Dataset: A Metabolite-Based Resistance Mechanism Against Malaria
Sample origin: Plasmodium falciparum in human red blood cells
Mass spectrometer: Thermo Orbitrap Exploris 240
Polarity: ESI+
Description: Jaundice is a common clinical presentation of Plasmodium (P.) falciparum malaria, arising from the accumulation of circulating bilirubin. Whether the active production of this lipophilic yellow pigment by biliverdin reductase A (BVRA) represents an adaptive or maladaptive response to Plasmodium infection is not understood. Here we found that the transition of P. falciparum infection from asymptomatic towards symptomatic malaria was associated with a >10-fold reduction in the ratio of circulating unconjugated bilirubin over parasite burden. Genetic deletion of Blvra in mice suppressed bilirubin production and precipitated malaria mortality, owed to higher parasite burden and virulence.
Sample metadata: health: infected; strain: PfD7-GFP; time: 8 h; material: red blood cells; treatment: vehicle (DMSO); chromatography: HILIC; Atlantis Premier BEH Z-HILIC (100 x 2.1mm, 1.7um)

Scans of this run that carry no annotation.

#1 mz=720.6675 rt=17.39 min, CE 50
[84.0807,973] [86.0964,417] [110.0711,1000] [120.0805,425] [129.1015,305]

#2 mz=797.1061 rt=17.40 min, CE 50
[466.2841,250] [497.2104,306] [502.2774,203] [514.2748,183] [524.2451,216] [538.2252,240] [553.3101,567] [582.3073,289] [621.3517,270] [636.8495,296] [637.3091,255] [654.3606,890] [655.3622,293] [671.3667,208] [691.3940,238] [693.3837,310] [749.4401,419] [750.4360,298] [767.4389,1000] [768.4415,364] [772.4305,426] [791.4155,260] [792.4265,345]

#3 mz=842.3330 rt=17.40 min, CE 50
[409.3306,506] [654.3619,1000] [767.4322,797]

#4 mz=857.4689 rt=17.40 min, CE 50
[682.6394,1000]

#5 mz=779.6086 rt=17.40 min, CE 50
[458.0848,1000]

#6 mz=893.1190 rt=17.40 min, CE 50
[409.6197,689] [654.3574,854] [749.4268,1000]

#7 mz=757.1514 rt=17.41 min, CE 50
[488.3242,579] [654.3571,1000] [729.4160,480]

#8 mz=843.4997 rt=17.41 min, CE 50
[656.3861,1000]

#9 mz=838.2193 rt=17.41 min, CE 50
[94.9085,507] [110.0714,1000] [132.9561,567] [318.8951,544]

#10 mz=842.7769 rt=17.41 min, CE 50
[1832.5675,866] [2786.8972,889] [3647.8340,1000]

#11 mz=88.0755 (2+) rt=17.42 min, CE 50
[43.0178,283] [46.8335,72] [70.0651,691] [88.0755,1000] [127.4132,77] [176.6259,71]

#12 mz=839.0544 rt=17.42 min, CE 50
[110.0711,1000] [120.0809,472] [129.1028,416] [740.1945,208]
